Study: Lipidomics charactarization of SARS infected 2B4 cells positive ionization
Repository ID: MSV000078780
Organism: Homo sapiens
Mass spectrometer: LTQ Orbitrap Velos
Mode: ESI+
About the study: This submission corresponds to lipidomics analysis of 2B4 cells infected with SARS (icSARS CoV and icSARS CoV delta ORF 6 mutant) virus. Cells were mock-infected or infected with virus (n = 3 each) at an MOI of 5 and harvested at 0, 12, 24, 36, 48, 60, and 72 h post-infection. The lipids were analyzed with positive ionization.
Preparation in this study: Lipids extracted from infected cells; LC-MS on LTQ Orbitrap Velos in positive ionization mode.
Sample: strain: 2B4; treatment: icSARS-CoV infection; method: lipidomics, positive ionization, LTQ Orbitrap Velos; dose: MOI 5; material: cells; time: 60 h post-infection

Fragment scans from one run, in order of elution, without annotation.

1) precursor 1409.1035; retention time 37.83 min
| m/z | rel. int. |
|---|---|
| 889.6030 | 100 |
| 706.5469 | 67 |
| 703.6083 | 51 |
| 733.7794 | 7 |
| 720.7361 | 6 |
| 677.5970 | 4 |
| 704.6624 | 4 |

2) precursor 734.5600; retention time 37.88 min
| m/z | rel. int. |
|---|---|
| 184.0260 | 100 |
| 185.0125 | 31 |
| 186.0151 | 13 |

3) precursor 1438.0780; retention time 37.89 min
| m/z | rel. int. |
|---|---|
| 732.6115 | 100 |
| 706.6004 | 88 |
| 746.6356 | 13 |
| 720.6188 | 12 |
| 915.7170 | 6 |
| 889.6936 | 6 |
| 1379.0864 | 5 |

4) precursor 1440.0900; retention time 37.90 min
| m/z | rel. int. |
|---|---|
| 733.5944 | 100 |
| 707.5886 | 91 |
| 734.6046 | 58 |
| 706.5927 | 52 |
| 732.5818 | 52 |
| 708.5831 | 48 |
| 721.5919 | 14 |
| 747.6049 | 13 |
| 1381.1262 | 10 |
| 748.6257 | 9 |
| 722.5804 | 8 |
| 720.5955 | 7 |
| 890.6444 | 6 |
| 746.6703 | 6 |
| 916.7280 | 6 |
| 891.7128 | 4 |
| 917.7681 | 4 |

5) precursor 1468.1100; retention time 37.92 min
| m/z | rel. int. |
|---|---|
| 184.0730 | 100 |
| 185.0767 | 21 |
| 186.0776 | 12 |

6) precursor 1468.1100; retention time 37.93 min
| m/z | rel. int. |
|---|---|
| 734.5995 | 100 |
| 733.5950 | 72 |
| 735.6178 | 69 |
| 732.5873 | 26 |
| 736.5769 | 26 |
| 748.6346 | 16 |
| 749.6193 | 11 |
| 747.6216 | 10 |
| 1409.0793 | 9 |
| 708.5620 | 6 |
| 760.6909 | 6 |
| 918.6915 | 6 |
| 707.5618 | 6 |
| 761.6283 | 5 |
| 750.6564 | 5 |
| 759.6639 | 5 |
| 709.6686 | 4 |

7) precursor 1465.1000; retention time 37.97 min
| m/z | rel. int. |
|---|---|
| 733.5934 | 100 |
| 732.5991 | 99 |
| 747.6127 | 13 |
| 746.6221 | 13 |
| 916.6320 | 7 |
| 1406.1625 | 7 |
| 915.7017 | 6 |
| 758.6486 | 6 |
| 707.5688 | 6 |
| 759.5899 | 5 |
| 706.5922 | 5 |

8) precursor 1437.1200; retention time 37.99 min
| m/z | rel. int. |
|---|---|
| 916.7312 | 100 |
| 733.5994 | 96 |
| 917.7909 | 71 |
| 705.6904 | 69 |
| 704.6431 | 68 |
| 732.6350 | 62 |
| 734.6218 | 53 |
| 915.6682 | 44 |
| 703.5830 | 30 |
| 759.6707 | 23 |
| 678.6423 | 23 |
| 679.5818 | 20 |
| 748.6694 | 11 |
| 758.5576 | 9 |
| 1378.1906 | 9 |
| 718.5933 | 8 |
| 747.7057 | 7 |
| 887.7521 | 6 |

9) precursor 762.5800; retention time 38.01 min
| m/z | rel. int. |
|---|---|
| 184.0731 | 100 |
| 185.0768 | 36 |
| 186.0774 | 33 |
| 187.0807 | 8 |

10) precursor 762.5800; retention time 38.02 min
| m/z | rel. int. |
|---|---|
| 184.0308 | 100 |
| 185.0079 | 44 |
| 186.0134 | 42 |
| 621.5450 | 14 |
| 187.0233 | 10 |
| 577.5778 | 8 |

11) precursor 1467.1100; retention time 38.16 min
| m/z | rel. int. |
|---|---|
| 734.5862 | 100 |
| 733.5836 | 97 |
| 735.6018 | 40 |
| 732.5745 | 38 |
| 747.6206 | 13 |
| 748.5826 | 11 |
| 1408.0842 | 9 |
| 916.7747 | 6 |
| 749.6389 | 6 |
| 707.5977 | 5 |
| 918.7166 | 5 |
| 708.5962 | 5 |
| 917.7502 | 4 |

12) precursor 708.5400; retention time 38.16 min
| m/z | rel. int. |
|---|---|
| 184.0732 | 100 |
| 185.0769 | 26 |
| 186.0776 | 11 |

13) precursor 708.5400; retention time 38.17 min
| m/z | rel. int. |
|---|---|
| 184.0613 | 100 |
| 185.0346 | 31 |
| 186.0186 | 14 |

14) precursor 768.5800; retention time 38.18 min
| m/z | rel. int. |
|---|---|
| 184.0313 | 100 |
| 185.0248 | 24 |
| 627.5708 | 11 |
| 186.0112 | 8 |

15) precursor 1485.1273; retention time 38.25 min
| m/z | rel. int. |
|---|---|
| 965.6761 | 100 |
| 782.5869 | 86 |
| 703.5924 | 52 |
| 796.6267 | 10 |
| 783.5587 | 6 |
| 752.6284 | 5 |
| 733.6412 | 4 |
| 753.6454 | 4 |

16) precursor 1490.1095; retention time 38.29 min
| m/z | rel. int. |
|---|---|
| 758.5975 | 100 |
| 732.5789 | 92 |
| 772.6337 | 15 |
| 746.5994 | 12 |
| 1431.1215 | 7 |
| 941.7086 | 6 |
| 915.7568 | 5 |
| 733.2152 | 4 |

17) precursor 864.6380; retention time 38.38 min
| m/z | rel. int. |
|---|---|
| 184.0730 | 100 |
| 522.5231 | 79 |
| 284.2956 | 18 |
| 185.0770 | 8 |
| 256.2636 | 6 |
| 504.5021 | 6 |
| 266.2839 | 6 |
| 164.1791 | 4 |
| 540.5360 | 4 |
| 324.7871 | 4 |
| 718.3721 | 4 |
| 142.8331 | 4 |

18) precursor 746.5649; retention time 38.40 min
| m/z | rel. int. |
|---|---|
| 184.0186 | 100 |
| 622.5262 | 16 |
| 198.0471 | 12 |
| 364.2856 | 8 |
| 362.2164 | 7 |

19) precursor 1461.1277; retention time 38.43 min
| m/z | rel. int. |
|---|---|
| 941.6597 | 100 |
| 758.5906 | 92 |
| 703.6000 | 62 |
| 772.6783 | 13 |
| 759.6075 | 6 |
| 729.6615 | 6 |
| 915.6323 | 5 |
| 678.6483 | 5 |
| 732.6489 | 5 |
| 702.6216 | 4 |

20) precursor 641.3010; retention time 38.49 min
| m/z | rel. int. |
|---|---|
| 624.2361 | 100 |
| 267.2418 | 73 |
| 340.0065 | 23 |

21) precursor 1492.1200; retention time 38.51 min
| m/z | rel. int. |
|---|---|
| 759.6189 | 100 |
| 733.6052 | 92 |
| 760.6152 | 61 |
| 758.6290 | 55 |
| 734.6215 | 54 |
| 732.6050 | 53 |
| 747.6086 | 15 |
| 773.6188 | 14 |
| 1433.2125 | 10 |
| 772.7295 | 10 |
| 916.8068 | 7 |
| 748.6832 | 7 |
| 774.6682 | 7 |
| 746.6613 | 7 |
| 942.6444 | 5 |

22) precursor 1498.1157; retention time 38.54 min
| m/z | rel. int. |
|---|---|
| 766.6132 | 100 |
| 732.5950 | 54 |
| 746.6205 | 13 |
| 780.6121 | 12 |
| 792.6338 | 8 |
| 915.7056 | 7 |
| 1439.2003 | 6 |
| 740.6933 | 4 |
| 949.7507 | 4 |

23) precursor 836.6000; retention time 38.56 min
| m/z | rel. int. |
|---|---|
| 184.0201 | 100 |
| 185.0243 | 20 |
| 651.5696 | 12 |

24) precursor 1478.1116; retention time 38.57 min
| m/z | rel. int. |
|---|---|
| 758.6030 | 100 |
| 720.5698 | 89 |
| 746.6197 | 20 |
| 732.6375 | 15 |
| 734.6530 | 14 |
| 772.6506 | 13 |
| 1419.1392 | 6 |
| 941.7408 | 6 |
| 759.5726 | 4 |
| 760.7701 | 4 |

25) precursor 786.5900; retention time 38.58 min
| m/z | rel. int. |
|---|---|
| 184.0731 | 100 |
| 185.0768 | 22 |
| 186.0775 | 10 |

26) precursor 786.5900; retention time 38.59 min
| m/z | rel. int. |
|---|---|
| 184.0307 | 100 |
| 185.0192 | 25 |
| 743.5058 | 16 |
| 645.5367 | 13 |
| 186.0103 | 10 |

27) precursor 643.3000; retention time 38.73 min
| m/z | rel. int. |
|---|---|
| 626.1827 | 100 |
| 267.2287 | 33 |
| 269.3070 | 13 |
| 268.3346 | 10 |
| 342.1007 | 10 |
| 339.9242 | 6 |

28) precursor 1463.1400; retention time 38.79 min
| m/z | rel. int. |
|---|---|
| 758.6197 | 100 |
| 941.6807 | 89 |
| 705.6403 | 59 |
| 772.6554 | 9 |
| 719.6880 | 5 |
| 759.5851 | 5 |

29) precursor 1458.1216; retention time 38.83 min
| m/z | rel. int. |
|---|---|
| 883.6714 | 100 |
| 882.6400 | 50 |
| 766.7040 | 38 |
| 782.7334 | 35 |
| 753.5956 | 27 |
| 706.9257 | 25 |
| 737.7697 | 16 |
| 936.6517 | 16 |
| 938.6423 | 15 |
| 784.7916 | 12 |
| 935.9783 | 12 |
| 857.7499 | 11 |
| 1399.0443 | 11 |
| 308.1472 | 11 |
| 716.6565 | 9 |
| 767.7499 | 9 |
| 720.7544 | 9 |
| 909.0038 | 9 |
| 743.6301 | 8 |
| 715.8354 | 8 |
| 965.7777 | 8 |
| 755.6421 | 7 |

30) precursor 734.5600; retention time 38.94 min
| m/z | rel. int. |
|---|---|
| 184.0298 | 100 |
| 185.0082 | 32 |
| 186.0271 | 12 |

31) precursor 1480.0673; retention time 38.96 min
| m/z | rel. int. |
|---|---|
| 759.6022 | 100 |
| 721.5750 | 82 |
| 760.5793 | 58 |
| 758.6204 | 58 |
| 720.5963 | 51 |
| 722.6373 | 36 |
| 733.6179 | 18 |
| 1421.1089 | 14 |
| 747.5723 | 14 |
| 773.6520 | 14 |
| 734.6619 | 12 |
| 746.6711 | 12 |
| 748.5835 | 12 |
| 735.6152 | 10 |
| 774.6282 | 8 |
| 942.8082 | 7 |
| 732.6863 | 7 |
| 904.8787 | 7 |
| 943.7872 | 5 |
| 736.6212 | 5 |
| 772.7090 | 4 |

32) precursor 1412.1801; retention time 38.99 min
| m/z | rel. int. |
|---|---|
| 706.6436 | 100 |
| 707.6317 | 51 |
| 705.6417 | 51 |
| 889.7310 | 50 |
| 890.7087 | 42 |
| 888.7260 | 15 |
| 720.6576 | 4 |

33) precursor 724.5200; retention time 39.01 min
| m/z | rel. int. |
|---|---|
| 365.2563 | 100 |
| 364.2601 | 71 |
| 366.2562 | 58 |
| 360.2674 | 34 |
| 706.5409 | 32 |
| 361.2651 | 25 |
| 359.2600 | 17 |
| 668.3925 | 11 |
| 583.5261 | 5 |

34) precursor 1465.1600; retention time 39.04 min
| m/z | rel. int. |
|---|---|
| 759.6238 | 100 |
| 942.7043 | 75 |
| 706.6201 | 67 |
| 758.6288 | 61 |
| 943.6897 | 59 |
| 760.6268 | 54 |
| 707.6230 | 41 |
| 705.6443 | 31 |
| 941.7546 | 30 |
| 732.6007 | 22 |
| 733.5977 | 21 |
| 773.7565 | 10 |
| 772.6279 | 5 |
| 720.6438 | 5 |
| 1406.2001 | 5 |
| 774.6523 | 4 |

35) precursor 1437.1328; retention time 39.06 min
| m/z | rel. int. |
|---|---|
| 732.6041 | 100 |
| 915.6600 | 94 |
| 705.6388 | 70 |
| 746.6289 | 9 |

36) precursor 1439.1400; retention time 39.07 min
| m/z | rel. int. |
|---|---|
| 733.5974 | 100 |
| 916.6562 | 71 |
| 706.6432 | 68 |
| 732.5931 | 61 |
| 917.6594 | 60 |
| 734.6074 | 48 |
| 707.6171 | 43 |
| 915.6941 | 31 |
| 705.6157 | 27 |
| 747.5872 | 10 |
| 720.6951 | 7 |
| 746.6251 | 5 |
| 1380.1169 | 5 |

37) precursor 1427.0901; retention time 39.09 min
| m/z | rel. int. |
|---|---|
| 721.5530 | 100 |
| 706.6083 | 79 |
| 905.7383 | 78 |
| 904.6702 | 72 |
| 720.6179 | 66 |
| 707.6407 | 45 |
| 705.7027 | 45 |
| 722.6306 | 42 |
| 903.6595 | 19 |
| 735.6838 | 16 |
| 1368.2532 | 10 |
| 736.8008 | 6 |
| 889.7415 | 5 |
| 688.6350 | 5 |

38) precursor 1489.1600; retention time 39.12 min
| m/z | rel. int. |
|---|---|
| 784.6394 | 100 |
| 967.7229 | 89 |
| 705.6033 | 62 |
| 798.6531 | 7 |
| 966.8530 | 7 |
| 783.7851 | 6 |
| 706.6576 | 6 |

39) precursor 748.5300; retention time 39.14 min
| m/z | rel. int. |
|---|---|
| 390.2271 | 100 |
| 359.2240 | 29 |
| 730.5095 | 16 |
| 388.2410 | 7 |
| 390.8341 | 5 |
| 184.0110 | 4 |

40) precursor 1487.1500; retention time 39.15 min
| m/z | rel. int. |
|---|---|
| 782.5904 | 100 |
| 965.6848 | 80 |
| 705.6035 | 52 |
| 967.7791 | 9 |
| 784.7377 | 8 |
| 796.6073 | 7 |
| 703.6009 | 6 |

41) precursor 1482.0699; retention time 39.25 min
| m/z | rel. int. |
|---|---|
| 720.6273 | 100 |
| 766.8141 | 93 |
| 759.6736 | 91 |
| 792.6970 | 69 |
| 762.7206 | 69 |
| 761.6736 | 67 |
| 760.7096 | 59 |
| 749.5863 | 45 |
| 780.4221 | 45 |
| 721.6710 | 45 |
| 690.6530 | 44 |
| 748.7639 | 44 |
| 723.5543 | 42 |
| 733.6609 | 39 |
| 724.3996 | 39 |
| 960.8419 | 39 |
| 959.6052 | 37 |
| 722.7172 | 34 |
| 701.7231 | 33 |
| 714.5651 | 33 |
| 704.5964 | 32 |
| 706.8525 | 32 |

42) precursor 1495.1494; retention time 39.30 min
| m/z | rel. int. |
|---|---|
| 790.6119 | 100 |
| 973.6746 | 73 |
| 705.6630 | 48 |
| 804.7158 | 8 |

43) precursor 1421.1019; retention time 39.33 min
| m/z | rel. int. |
|---|---|
| 716.6003 | 100 |
| 899.6592 | 65 |
| 705.7073 | 52 |
| 715.6486 | 18 |
| 898.7859 | 15 |
| 706.7031 | 12 |
| 714.6542 | 10 |
| 707.6861 | 9 |
| 888.8259 | 8 |
| 705.0707 | 7 |
| 730.7383 | 5 |
| 717.4214 | 5 |
| 719.7786 | 4 |

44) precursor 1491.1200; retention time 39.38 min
| m/z | rel. int. |
|---|---|
| 759.6227 | 100 |
| 733.5950 | 96 |
| 732.5881 | 94 |
| 758.6245 | 87 |
| 785.6233 | 85 |
| 968.7313 | 60 |
| 784.6414 | 52 |
| 969.7162 | 46 |
| 706.6390 | 44 |
| 786.6202 | 43 |
| 707.6068 | 29 |
| 967.7069 | 28 |
| 705.6404 | 26 |
| 1432.1844 | 15 |
| 773.6855 | 13 |
| 772.6397 | 12 |
| 747.6886 | 10 |
| 746.5881 | 7 |
| 799.6981 | 6 |
| 916.7047 | 5 |
| 942.7467 | 5 |
| 798.8025 | 5 |

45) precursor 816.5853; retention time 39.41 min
| m/z | rel. int. |
|---|---|
| 184.0534 | 100 |
| 550.3696 | 16 |
| 631.6390 | 13 |
| 675.5870 | 11 |

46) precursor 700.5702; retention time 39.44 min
| m/z | rel. int. |
|---|---|
| 682.5964 | 100 |
| 538.5203 | 24 |
| 520.5361 | 21 |
| 683.5975 | 7 |
| 641.5826 | 5 |

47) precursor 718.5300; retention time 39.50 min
| m/z | rel. int. |
|---|---|
| 577.5350 | 100 |
| 184.0281 | 31 |
| 576.5522 | 14 |
| 575.5457 | 10 |
| 578.1884 | 4 |
| 185.0002 | 4 |

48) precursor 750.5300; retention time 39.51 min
| m/z | rel. int. |
|---|---|
| 391.2719 | 100 |
| 390.2583 | 68 |
| 392.2616 | 61 |
| 732.5673 | 34 |
| 360.2471 | 28 |
| 609.5494 | 27 |
| 361.2263 | 19 |
| 359.2280 | 15 |
| 389.2896 | 6 |
| 388.2703 | 4 |

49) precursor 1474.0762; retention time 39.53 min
| m/z | rel. int. |
|---|---|
| 784.5974 | 100 |
| 690.5656 | 79 |
| 716.5548 | 69 |
| 758.6081 | 54 |
| 742.5789 | 18 |
| 768.7004 | 16 |
| 704.5948 | 13 |
| 732.5298 | 12 |
| 730.6508 | 12 |
| 798.6086 | 11 |
| 772.5361 | 11 |
| 1415.1624 | 10 |
| 941.6932 | 10 |
| 767.8156 | 9 |
| 769.6048 | 8 |
| 692.6452 | 7 |
| 967.8190 | 7 |
| 952.6466 | 6 |
| 783.7715 | 5 |
| 706.5796 | 5 |
| 707.6782 | 5 |
| 782.7546 | 5 |

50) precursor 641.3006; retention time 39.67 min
| m/z | rel. int. |
|---|---|
| 624.2234 | 100 |
| 267.2248 | 72 |
| 339.9822 | 21 |
| 585.4668 | 9 |
| 249.2621 | 5 |

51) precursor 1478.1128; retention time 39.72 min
| m/z | rel. int. |
|---|---|
| 758.6240 | 100 |
| 720.6011 | 80 |
| 746.6103 | 42 |
| 732.6147 | 38 |
| 734.6182 | 14 |
| 772.6265 | 14 |
| 1419.1278 | 7 |
| 941.6880 | 6 |
| 760.6528 | 6 |
| 903.6993 | 5 |

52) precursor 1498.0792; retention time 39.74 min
| m/z | rel. int. |
|---|---|
| 808.6985 | 100 |
| 791.7014 | 69 |
| 792.6901 | 68 |
| 766.6917 | 66 |
| 690.6432 | 65 |
| 706.7098 | 52 |
| 732.6880 | 48 |
| 707.6936 | 39 |
| 758.6743 | 32 |
| 740.6672 | 25 |
| 822.7380 | 24 |
| 790.7113 | 23 |
| 975.8407 | 17 |
| 782.7456 | 15 |
| 746.6866 | 15 |
| 716.7518 | 14 |
| 1439.0392 | 12 |
| 714.5845 | 12 |
| 974.8987 | 11 |
| 793.7524 | 11 |
| 807.7510 | 10 |
| 772.7218 | 10 |

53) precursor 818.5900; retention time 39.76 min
| m/z | rel. int. |
|---|---|
| 184.0129 | 100 |
| 185.0107 | 17 |
| 551.3613 | 11 |
| 550.3467 | 5 |

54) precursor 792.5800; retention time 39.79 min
| m/z | rel. int. |
|---|---|
| 184.0119 | 100 |
| 651.5414 | 73 |
| 184.9958 | 16 |
| 551.3253 | 7 |
| 185.9964 | 4 |

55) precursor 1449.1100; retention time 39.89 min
| m/z | rel. int. |
|---|---|
| 759.6017 | 100 |
| 758.6000 | 96 |
| 691.5593 | 80 |
| 690.5735 | 74 |
| 773.5857 | 16 |
| 717.6870 | 14 |
| 732.6039 | 12 |
| 704.6108 | 12 |
| 942.7310 | 11 |
| 772.6594 | 10 |
| 1390.1436 | 10 |
| 716.6552 | 9 |
| 705.5985 | 9 |
| 733.6223 | 7 |
| 941.6730 | 6 |
| 929.5558 | 5 |
| 915.7108 | 5 |
| 746.6866 | 5 |

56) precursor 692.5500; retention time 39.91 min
| m/z | rel. int. |
|---|---|
| 184.0172 | 100 |
| 185.0160 | 26 |
| 186.0455 | 11 |
| 551.5466 | 5 |

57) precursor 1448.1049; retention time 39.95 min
| m/z | rel. int. |
|---|---|
| 758.6168 | 100 |
| 690.5974 | 82 |
| 772.6522 | 14 |
| 704.6057 | 11 |
| 716.5953 | 10 |
| 941.6964 | 8 |
| 1389.1047 | 6 |
| 732.6455 | 6 |
| 873.7666 | 5 |

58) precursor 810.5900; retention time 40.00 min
| m/z | rel. int. |
|---|---|
| 183.9924 | 100 |
| 184.9902 | 12 |
| 528.2435 | 4 |

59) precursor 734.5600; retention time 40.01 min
| m/z | rel. int. |
|---|---|
| 184.0062 | 100 |
| 184.9954 | 28 |
| 185.9903 | 11 |

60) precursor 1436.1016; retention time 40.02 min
| m/z | rel. int. |
|---|---|
| 746.5952 | 100 |
| 690.5594 | 82 |
| 760.5997 | 14 |
| 704.5524 | 14 |
| 929.7371 | 8 |
| 716.6723 | 8 |
| 1377.1659 | 7 |
| 720.5565 | 5 |
| 873.6298 | 5 |

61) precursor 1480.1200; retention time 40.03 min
| m/z | rel. int. |
|---|---|
| 790.6262 | 100 |
| 690.5796 | 64 |
| 747.6833 | 61 |
| 759.6267 | 52 |
| 733.6285 | 49 |
| 721.6174 | 39 |
| 748.6378 | 38 |
| 732.6017 | 35 |
| 746.5961 | 34 |
| 760.6384 | 31 |
| 734.6022 | 29 |
| 722.6312 | 28 |
| 720.6207 | 27 |
| 758.7008 | 23 |
| 1421.1394 | 17 |
| 804.6014 | 11 |
| 761.7195 | 9 |
| 973.7073 | 8 |
| 704.6177 | 7 |
| 773.7053 | 7 |
| 735.6567 | 6 |
| 774.7721 | 6 |

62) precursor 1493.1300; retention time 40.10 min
| m/z | rel. int. |
|---|---|
| 747.6288 | 100 |
| 746.6293 | 93 |
| 761.6926 | 16 |
| 760.6616 | 14 |
| 1434.2406 | 8 |
| 930.7740 | 6 |
| 929.7161 | 6 |
| 720.6790 | 4 |

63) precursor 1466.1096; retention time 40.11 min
| m/z | rel. int. |
|---|---|
| 746.6260 | 100 |
| 720.5990 | 88 |
| 734.6412 | 19 |
| 760.6494 | 15 |
| 733.6254 | 6 |
| 1407.1069 | 5 |
| 929.7501 | 5 |
| 903.7090 | 4 |
| 732.6794 | 4 |
